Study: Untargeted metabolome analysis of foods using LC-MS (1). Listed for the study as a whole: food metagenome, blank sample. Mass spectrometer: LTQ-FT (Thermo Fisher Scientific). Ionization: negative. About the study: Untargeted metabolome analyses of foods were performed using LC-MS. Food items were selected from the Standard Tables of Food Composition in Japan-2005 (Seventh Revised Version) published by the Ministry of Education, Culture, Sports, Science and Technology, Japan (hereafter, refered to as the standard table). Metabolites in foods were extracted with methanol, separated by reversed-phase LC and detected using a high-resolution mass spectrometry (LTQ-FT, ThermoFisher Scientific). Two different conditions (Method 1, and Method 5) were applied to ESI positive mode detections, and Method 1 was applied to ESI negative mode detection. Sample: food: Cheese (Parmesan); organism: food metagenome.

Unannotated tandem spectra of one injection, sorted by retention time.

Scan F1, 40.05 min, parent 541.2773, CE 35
282.1699 [20]
298.2535 [409]
299.2071 [629]
300.2824 [126]
426.4137 [334]
427.3140 [999]
428.2824 [266]

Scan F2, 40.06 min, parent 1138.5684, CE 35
517.3846 [39]
755.4476 [25]
756.5363 [32]
761.4869 [25]
773.3855 [106]
886.6125 [33]
962.5135 [25]
1005.5050 [27]
1006.5710 [69]
1023.5177 [999]
1120.4663 [278]

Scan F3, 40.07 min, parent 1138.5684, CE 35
517.3660 [55]
647.4465 [21]
755.4622 [40]
756.5097 [56]
773.4593 [105]
774.4436 [49]
886.5056 [34]
962.5592 [26]
1005.6284 [29]
1006.5060 [99]
1007.6294 [32]
1023.5626 [999]
1024.5576 [560]
1120.4558 [278]
1121.5826 [166]

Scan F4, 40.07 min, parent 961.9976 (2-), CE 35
349.3164 [28]
510.3488 [39]
607.4328 [105]
608.4725 [31]
625.4903 [61]
704.4467 [121]
705.4786 [67]
722.4537 [999]
723.5832 [237]
752.6164 [32]
786.4902 [314]
787.6321 [62]
883.4816 [463]
884.5703 [151]
941.4019 [86]
942.1887 [28]
944.2817 [137]
1022.4695 [170]
1023.6264 [64]
1040.6423 [57]
1119.6411 [46]
1165.7017 [144]
1166.6545 [58]
1183.6228 [514]
1184.6865 [235]
1280.5695 [31]
1281.6262 [22]
1298.7173 [52]

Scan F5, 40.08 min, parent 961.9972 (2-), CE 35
510.4626 [36]
607.4136 [126]
625.4399 [44]
704.4066 [174]
722.4161 [999]
723.4883 [38]
752.5314 [23]
786.5320 [258]
832.5663 [20]
883.5306 [490]
941.5176 [61]
944.0447 [113]
1022.4826 [157]
1040.5142 [74]
1119.3909 [44]
1165.5930 [180]
1166.6501 [26]
1183.5846 [729]
1184.7042 [45]
1280.5602 [23]
1298.7589 [55]

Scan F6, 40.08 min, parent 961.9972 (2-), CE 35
510.4850 [37]
607.4122 [134]
608.4427 [42]
625.4741 [50]
704.4771 [132]
705.5649 [50]
722.3985 [999]
723.4606 [316]
724.4418 [40]
786.5320 [234]
787.5551 [82]
883.5147 [517]
884.5468 [202]
885.5667 [41]
941.8140 [67]
944.3696 [136]
945.1746 [40]
1022.4977 [150]
1023.5212 [99]
1040.5699 [69]
1041.6333 [51]
1165.5884 [156]
1166.6135 [92]
1183.5979 [560]
1184.6150 [317]
1185.5487 [92]
1280.6824 [37]
1298.8075 [47]

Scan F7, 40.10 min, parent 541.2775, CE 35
281.1370 [21]
298.1983 [891]
426.2432 [999]
496.3610 [29]

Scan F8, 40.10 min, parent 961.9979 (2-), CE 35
510.5264 [29]
607.4403 [145]
608.5723 [29]
625.4431 [70]
704.4004 [155]
705.4486 [54]
722.3876 [999]
723.5391 [213]
752.7018 [30]
786.4767 [242]
787.6100 [110]
883.5112 [460]
884.5297 [158]
941.6851 [57]
943.9487 [62]
944.6757 [109]
1022.5462 [127]
1023.5948 [71]
1040.6040 [52]
1119.5353 [50]
1120.4098 [24]
1165.5237 [151]
1166.7065 [73]
1183.5713 [660]
1184.6340 [243]
1299.0836 [31]

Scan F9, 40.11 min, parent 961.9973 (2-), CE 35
510.5355 [44]
607.5009 [134]
625.3948 [60]
704.3022 [139]
705.5036 [25]
722.4534 [999]
723.6207 [32]
786.5302 [285]
883.4821 [555]
884.4702 [31]
940.9973 [40]
944.1008 [108]
1022.5192 [184]
1040.5072 [80]
1119.4667 [46]
1165.6199 [219]
1166.5730 [24]
1183.5458 [705]
1184.5945 [55]
1280.5146 [39]
1298.7930 [24]

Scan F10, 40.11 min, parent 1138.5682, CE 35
517.4957 [41]
755.4359 [36]
756.5193 [44]
761.4418 [25]
773.5126 [116]
886.5801 [47]
962.7732 [21]
1005.5011 [24]
1006.4714 [62]
1023.5450 [999]
1119.9955 [22]
1120.5968 [269]

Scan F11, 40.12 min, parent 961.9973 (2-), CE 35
510.4254 [30]
607.3238 [115]
608.4587 [28]
625.4107 [48]
704.4736 [142]
705.4674 [54]
722.4377 [999]
723.4775 [288]
724.5740 [47]
786.5168 [226]
787.6383 [100]
883.4982 [479]
884.5582 [213]
885.5721 [39]
941.3632 [41]
942.2775 [61]
944.2917 [138]
945.1702 [37]
1022.5193 [188]
1023.5007 [86]
1040.4757 [78]
1041.6389 [33]
1119.4856 [33]
1165.6621 [120]
1166.6125 [81]
1183.5637 [619]
1184.5310 [318]
1185.4811 [77]

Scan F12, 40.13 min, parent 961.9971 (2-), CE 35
607.4216 [121]
608.5142 [23]
625.4907 [48]
704.4385 [154]
705.5045 [37]
722.4454 [999]
723.5040 [222]
786.4996 [259]
787.6248 [61]
883.4919 [517]
884.5493 [140]
941.5270 [29]
944.3096 [153]
1022.5610 [156]
1023.4886 [49]
1040.5720 [55]
1041.5699 [31]
1119.4991 [45]
1165.5903 [143]
1166.6376 [59]
1183.5524 [576]
1184.5576 [259]
1280.4263 [33]

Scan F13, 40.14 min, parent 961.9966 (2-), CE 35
607.4839 [122]
625.5302 [57]
704.4028 [167]
722.4305 [999]
723.3942 [44]
786.5139 [246]
883.4821 [516]
884.5978 [25]
941.3325 [37]
944.0930 [117]
1022.5062 [175]
1023.5417 [22]
1040.5288 [71]
1119.5161 [53]
1165.6292 [170]
1183.5852 [693]
1184.6213 [42]
1280.6897 [25]

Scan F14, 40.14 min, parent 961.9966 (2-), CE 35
510.4509 [35]
607.4478 [118]
608.4898 [41]
625.5447 [67]
704.4925 [109]
705.5728 [53]
722.4434 [999]
723.4611 [307]
724.4756 [46]
786.5405 [234]
787.5118 [109]
883.4678 [457]
884.4675 [212]
885.5221 [46]
941.4185 [55]
944.3647 [124]
945.1253 [38]
1022.5344 [174]
1023.5659 [66]
1040.5750 [68]
1119.5579 [51]
1165.5952 [118]
1166.6892 [93]
1167.7332 [28]
1183.5637 [619]
1184.5781 [344]
1185.5957 [84]
1280.5284 [33]

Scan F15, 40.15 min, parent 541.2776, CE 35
281.1941 [24]
298.1829 [876]
426.2399 [999]
496.4930 [30]

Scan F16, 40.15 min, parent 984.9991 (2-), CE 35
490.2375 [66]
518.3686 [292]
596.4294 [356]
603.4656 [134]
613.3814 [64]
614.4120 [284]
644.4731 [144]
690.4395 [179]
718.6836 [82]
723.6719 [206]
724.7859 [140]
729.4705 [92]
856.7015 [999]
884.6185 [102]
927.8440 [144]
941.3450 [207]
949.5217 [89]
950.6342 [75]
966.3838 [73]
1004.3453 [69]
1006.7679 [156]
1023.7074 [99]
1326.5377 [69]
1894.7272 [57]
1921.6031 [150]
1933.9445 [95]
1938.2030 [60]
1940.7273 [89]

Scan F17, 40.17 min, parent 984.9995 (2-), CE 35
290.1036 [53]
331.5200 [84]
437.3920 [28]
492.9680 [29]
549.4877 [90]
599.8474 [23]
614.5966 [163]
625.2559 [50]
681.6321 [27]
683.5884 [83]
710.8302 [25]
711.5510 [107]
725.8975 [89]
820.6565 [35]
856.5563 [999]
870.6305 [60]
898.3755 [75]
913.7827 [58]
937.1963 [23]
966.8329 [66]
967.6599 [36]
1949.0839 [41]

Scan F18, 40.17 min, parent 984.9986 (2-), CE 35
422.3156 [35]
469.2592 [24]
512.3241 [49]
596.3562 [49]
614.4083 [90]
619.1363 [71]
651.2955 [35]
691.7040 [30]
701.5604 [68]
717.1805 [90]
741.6628 [57]
774.0184 [67]
852.6454 [43]
856.4816 [999]
884.6350 [46]
949.2107 [33]
962.5010 [26]
966.4083 [162]
968.4658 [118]
1145.5828 [30]
1227.8320 [41]
1748.1501 [26]
1820.0426 [24]
1870.1239 [27]
1878.2155 [55]
1917.6121 [23]
1953.7833 [49]
1961.9413 [32]

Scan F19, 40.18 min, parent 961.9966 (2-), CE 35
607.4724 [135]
608.4349 [96]
625.5263 [64]
626.5078 [46]
704.3495 [165]
705.4279 [133]
722.3913 [999]
723.4355 [837]
724.5403 [231]
786.4922 [187]
787.5820 [193]
788.5062 [71]
883.4730 [431]
884.4805 [459]
885.5329 [162]
941.8724 [58]
944.7195 [243]
1022.5677 [102]
1023.5173 [135]
1024.5801 [67]
1040.6246 [57]
1041.6002 [96]
1165.6228 [66]
1166.6274 [192]
1167.4971 [78]
1183.5332 [348]
1184.5580 [789]
1185.5823 [363]

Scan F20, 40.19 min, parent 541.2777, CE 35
281.2439 [23]
298.2070 [873]
426.2635 [999]
496.3315 [62]

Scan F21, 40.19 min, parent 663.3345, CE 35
223.0947 [25]
238.1008 [376]
241.2213 [27]
256.1265 [35]
292.2808 [31]
307.1005 [27]
337.2662 [67]
369.3104 [999]
421.3519 [45]
435.2662 [23]
532.3138 [323]
548.3522 [104]
645.4697 [669]

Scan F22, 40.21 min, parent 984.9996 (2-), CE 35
596.3060 [68]
598.6356 [82]
614.5314 [267]
642.3430 [37]
697.6010 [80]
711.4030 [100]
764.5676 [109]
786.5500 [49]
812.4064 [94]
823.8925 [74]
838.4032 [71]
856.5868 [999]
897.4888 [58]
909.9553 [193]
912.6095 [194]
921.3551 [49]
941.4269 [241]
950.7192 [104]
963.0176 [244]
966.6260 [49]
967.6611 [176]
1040.3997 [43]
1067.4756 [147]
1255.7644 [39]
1894.0945 [43]
1911.4210 [39]
1959.9490 [55]
1968.4075 [55]

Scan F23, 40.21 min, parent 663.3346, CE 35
223.1612 [21]
238.0968 [330]
241.2945 [30]
256.1434 [31]
258.2160 [22]
275.2456 [20]
292.1886 [35]
293.2793 [24]
307.2708 [24]
337.2892 [43]
369.2409 [999]
421.2776 [40]
532.3909 [302]
548.4008 [84]
601.4866 [31]
645.4762 [721]

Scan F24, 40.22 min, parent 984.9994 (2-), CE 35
488.4109 [34]
569.4092 [21]
597.4015 [21]
614.6260 [74]
725.1541 [54]
856.6212 [304]
867.6390 [25]
912.5039 [21]
946.5763 [33]
963.3917 [74]
966.2283 [102]
966.9685 [71]
967.8181 [23]
1496.6046 [26]
1914.0306 [481]
1927.9031 [34]
1957.4288 [999]
1966.9749 [42]

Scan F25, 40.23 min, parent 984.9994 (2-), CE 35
355.5755 [23]
389.2888 [60]
519.6276 [40]
535.5229 [48]
595.8650 [32]
597.3978 [44]
614.5087 [314]
615.6361 [256]
681.8849 [22]
683.4787 [82]
725.4415 [194]
743.6047 [43]
838.3657 [51]
845.5159 [24]
854.3182 [105]
856.5975 [999]
857.6654 [667]
870.7677 [31]
909.0612 [24]
951.3752 [30]
964.2789 [73]
967.3179 [70]
968.2485 [106]
1111.9495 [44]
1743.4847 [41]
1837.6019 [31]
1895.3900 [23]
1955.4806 [126]

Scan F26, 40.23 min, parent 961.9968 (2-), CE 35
607.4376 [123]
608.4577 [63]
625.4018 [55]
704.4034 [125]
705.4218 [118]
722.4285 [999]
723.4289 [757]
724.4251 [159]
786.5605 [216]
787.5720 [191]
788.5044 [62]
883.5289 [367]
884.5046 [427]
885.4926 [123]
944.7810 [208]
1022.5651 [104]
1023.5460 [163]
1024.5952 [52]
1040.5637 [52]
1041.6271 [45]
1120.5444 [53]
1165.5798 [90]
1166.6086 [146]
1167.6353 [72]
1183.6345 [369]
1184.6144 [785]
1185.5942 [274]
1186.7086 [53]

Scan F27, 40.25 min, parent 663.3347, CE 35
223.1998 [29]
238.1706 [387]
241.1697 [22]
256.1580 [31]
258.1923 [27]
292.2421 [40]
293.1588 [22]
307.2563 [22]
337.1922 [40]
369.2666 [999]
406.3859 [20]
421.2503 [49]
516.4851 [20]
532.2838 [298]
548.2421 [54]
645.3870 [680]

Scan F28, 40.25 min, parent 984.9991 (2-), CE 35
290.1327 [50]
446.5560 [31]
485.3563 [29]
508.4815 [60]
614.3938 [123]
682.5625 [43]
703.4136 [34]
723.2205 [43]
725.6118 [52]
742.6848 [79]
743.4121 [86]
835.4653 [37]
856.5647 [999]
941.5238 [91]
948.3879 [84]
963.4590 [44]
966.5098 [44]
967.6316 [264]
1162.2249 [43]
1326.3558 [28]
1725.1124 [41]
1828.2463 [32]
1884.5341 [35]
1919.8435 [65]
1946.2655 [23]
1954.3064 [57]
1965.8558 [40]
1967.2853 [32]

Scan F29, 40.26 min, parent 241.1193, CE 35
162.0903 [36]
197.0626 [999]

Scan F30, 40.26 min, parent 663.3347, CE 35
223.0744 [22]
238.1109 [368]
239.0950 [62]
241.1429 [29]
256.1046 [37]
292.2144 [29]
293.2777 [34]
337.1573 [29]
369.2256 [999]
370.3325 [221]
421.3253 [46]
532.3140 [315]
533.3478 [121]
548.3095 [47]
549.5006 [22]
601.4270 [32]
645.4129 [623]
646.4035 [266]

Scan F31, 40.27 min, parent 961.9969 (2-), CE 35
607.4334 [94]
608.4739 [82]
625.4933 [66]
626.4805 [33]
704.4703 [132]
705.5312 [98]
722.4048 [999]
723.4297 [664]
724.4983 [129]
786.5324 [224]
787.4916 [198]
788.4780 [48]
883.5046 [377]
884.4860 [416]
885.4982 [96]
944.7442 [204]
1022.5146 [137]
1023.4880 [153]
1024.5404 [44]
1040.5371 [53]
1041.5530 [86]
1165.7137 [108]
1166.6523 [182]
1167.7181 [82]
1183.5848 [356]
1184.6111 [795]
1185.5815 [229]
1281.5570 [34]

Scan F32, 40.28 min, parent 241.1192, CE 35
197.0998 [999]

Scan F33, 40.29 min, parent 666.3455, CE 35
227.1832 [128]
238.2074 [37]
239.1245 [38]
323.2060 [88]
324.3342 [130]
341.2648 [312]
369.2979 [85]
370.3309 [69]
371.3584 [73]
403.2959 [126]
420.3271 [122]
421.2922 [86]
438.2815 [999]
534.4507 [60]
551.4094 [424]
605.4996 [21]
622.3698 [27]
631.3781 [463]
647.3809 [167]
648.4928 [498]
649.4433 [579]

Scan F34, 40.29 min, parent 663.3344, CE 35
223.1658 [21]
238.1207 [349]
239.1443 [56]
241.2256 [34]
255.9936 [30]
258.1856 [27]
292.2907 [36]
337.2664 [26]
369.2467 [999]
370.2297 [198]
421.3194 [42]
422.2822 [25]
532.3414 [313]
533.2849 [111]
548.3506 [33]
549.3465 [20]
601.4168 [24]
645.3758 [570]
646.4636 [247]

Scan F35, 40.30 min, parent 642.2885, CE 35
226.1157 [146]
299.1630 [68]
300.1733 [322]
371.3365 [78]
396.2254 [55]
415.3162 [376]
508.3652 [100]
509.3397 [29]
526.1537 [44]
527.3451 [999]
580.3310 [30]
598.4885 [32]
625.4228 [26]

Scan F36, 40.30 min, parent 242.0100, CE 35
161.9926 [425]
197.0751 [999]
198.1011 [206]

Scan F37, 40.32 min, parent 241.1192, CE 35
197.1295 [999]

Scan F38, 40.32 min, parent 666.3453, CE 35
210.0423 [27]
227.2137 [159]
238.1859 [44]
323.1991 [107]
324.2034 [145]
341.2523 [394]
369.2288 [49]
370.2493 [107]
371.3658 [98]
403.2662 [133]
420.2747 [138]
421.3082 [66]
438.2698 [999]
533.4323 [39]
534.2971 [38]
551.4622 [469]
622.6148 [22]
631.4460 [476]
647.3765 [181]
648.3678 [522]
649.3767 [817]

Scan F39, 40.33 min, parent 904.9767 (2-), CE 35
382.3336 [58]
511.3934 [101]
566.5126 [36]
590.3852 [41]
591.4858 [27]
608.4407 [999]
609.4229 [220]
786.4917 [237]
787.5866 [82]
883.4959 [600]
884.5067 [288]
886.9561 [40]
887.5894 [103]
908.5245 [25]
926.6116 [62]
927.5640 [31]
1005.3819 [52]
1023.6464 [31]
1165.6222 [171]
1166.6689 [75]
1183.5306 [618]
1184.6099 [329]
1280.6316 [26]

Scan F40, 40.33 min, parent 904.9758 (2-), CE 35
382.2508 [45]
511.4208 [91]
566.3861 [24]
590.3700 [47]
608.4214 [999]
609.4395 [37]
786.5042 [286]
883.5626 [687]
887.1591 [168]
926.4962 [68]
1005.4731 [48]
1023.5361 [25]
1165.6256 [193]
1166.6206 [20]
1183.5626 [685]
1184.6855 [49]

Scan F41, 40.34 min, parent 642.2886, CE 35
226.2107 [119]
299.1685 [91]
300.2375 [328]
371.2324 [93]
378.2958 [23]
396.2835 [41]
397.2761 [29]
415.3317 [336]
508.3328 [112]
527.2836 [999]
580.3991 [24]
598.4678 [27]
624.4476 [31]
625.3744 [26]

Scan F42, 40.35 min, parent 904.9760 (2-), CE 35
382.3558 [40]
511.3767 [65]
566.3198 [34]
590.3549 [44]
608.4210 [999]
609.4562 [151]
786.5270 [226]
787.6229 [83]
883.5200 [601]
884.5170 [186]
887.2536 [136]
908.4667 [21]
926.6338 [42]
1005.4846 [48]
1165.5616 [123]
1166.7207 [89]
1183.5763 [547]
1184.6106 [269]

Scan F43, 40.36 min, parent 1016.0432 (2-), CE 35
546.5989 [76]
626.4978 [70]
643.6356 [148]
754.4891 [67]
771.5018 [904]
772.5224 [218]
787.4612 [257]
788.4995 [86]
789.5497 [136]
790.5066 [69]
869.4912 [69]
912.7572 [220]
933.6726 [102]
995.3096 [340]
998.8788 [357]
999.7727 [69]
1145.6980 [243]
1146.8022 [110]
1226.7274 [360]
1227.7378 [136]
1242.6633 [999]
1243.6584 [523]
1244.7318 [97]
1388.6854 [144]
1389.8490 [88]
1485.7948 [67]
1905.6584 [171]
1978.3298 [75]

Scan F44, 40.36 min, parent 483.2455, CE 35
197.1023 [67]
241.1182 [999]

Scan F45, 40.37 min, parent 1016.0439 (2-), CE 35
626.5486 [88]
643.4469 [147]
660.5451 [47]
754.5469 [57]
771.4790 [769]
772.6412 [132]
787.4756 [192]
789.5742 [127]
819.6311 [54]
886.5946 [57]
912.5889 [132]
933.7518 [80]
985.3076 [45]
986.3279 [53]
995.1340 [258]
995.7581 [53]
998.5455 [184]
999.2097 [143]
1145.6132 [220]
1226.6292 [295]
1227.6699 [66]
1242.6366 [999]
1243.6453 [289]
1370.7281 [75]
1371.5211 [44]
1388.7147 [114]
1485.5153 [45]
1996.0951 [121]

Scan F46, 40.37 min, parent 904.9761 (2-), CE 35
382.2709 [35]
511.4777 [74]
566.3538 [27]
590.3397 [42]
608.4117 [999]
609.5189 [43]
786.5139 [289]
883.5456 [635]
884.7308 [31]
887.2344 [117]
908.5645 [37]
926.5114 [83]
1005.5295 [60]
1023.6465 [23]
1165.6342 [152]
1183.5927 [614]
1184.6381 [69]
1280.7108 [22]

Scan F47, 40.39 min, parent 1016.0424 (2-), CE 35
626.4836 [90]
643.5532 [143]
754.5423 [84]
771.5356 [777]
772.5240 [200]
787.6095 [186]
789.5020 [124]
875.2120 [58]
912.5583 [151]
913.2745 [73]
933.8264 [85]
986.4011 [69]
995.0781 [158]
995.8262 [135]
998.7635 [365]
999.8799 [74]
1145.6487 [180]
1146.7699 [130]
1226.6575 [331]
1227.7067 [154]
1242.6724 [999]
1243.6423 [430]
1244.6677 [97]
1370.7767 [62]
1388.7804 [121]
1389.7107 [72]
1485.7745 [60]
1991.6908 [284]

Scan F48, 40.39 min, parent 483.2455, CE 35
197.1657 [68]
241.1145 [999]

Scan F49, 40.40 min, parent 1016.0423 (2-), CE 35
626.4327 [70]
643.4861 [165]
660.5736 [48]
754.5021 [75]
771.5406 [688]
772.6162 [110]
787.4641 [218]
789.5271 [121]
819.8043 [44]
869.4100 [42]
875.0201 [86]
912.6615 [225]
925.1941 [43]
933.6050 [80]
995.1036 [185]
995.7251 [71]
998.7415 [280]
1145.7266 [225]
1146.7776 [43]
1209.6049 [52]
1226.0139 [51]
1226.7070 [270]
1227.6831 [76]
1242.6846 [999]
1243.6600 [292]
1371.7953 [44]
1388.6569 [147]
1997.1898 [62]

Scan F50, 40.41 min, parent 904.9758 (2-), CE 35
382.3410 [36]
511.4575 [56]
566.3926 [25]
590.3439 [34]
591.4282 [21]
608.4004 [999]
609.5275 [27]
786.5810 [258]
883.4941 [546]
884.5844 [41]
887.1263 [157]
908.5224 [23]
926.5016 [86]
1005.5228 [52]
1165.6052 [182]
1183.5551 [623]
1184.5582 [66]

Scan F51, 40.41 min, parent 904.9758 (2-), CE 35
382.2793 [39]
451.2711 [21]
511.4612 [73]
566.3964 [33]
590.2892 [40]
608.4006 [999]
609.3964 [234]
786.5023 [289]
787.6476 [65]
883.5470 [575]
884.4516 [181]
887.2718 [139]
888.0185 [29]
926.5356 [68]
927.6982 [33]
1005.4677 [41]
1165.6255 [163]
1166.7386 [97]
1183.5693 [586]
1184.6697 [319]
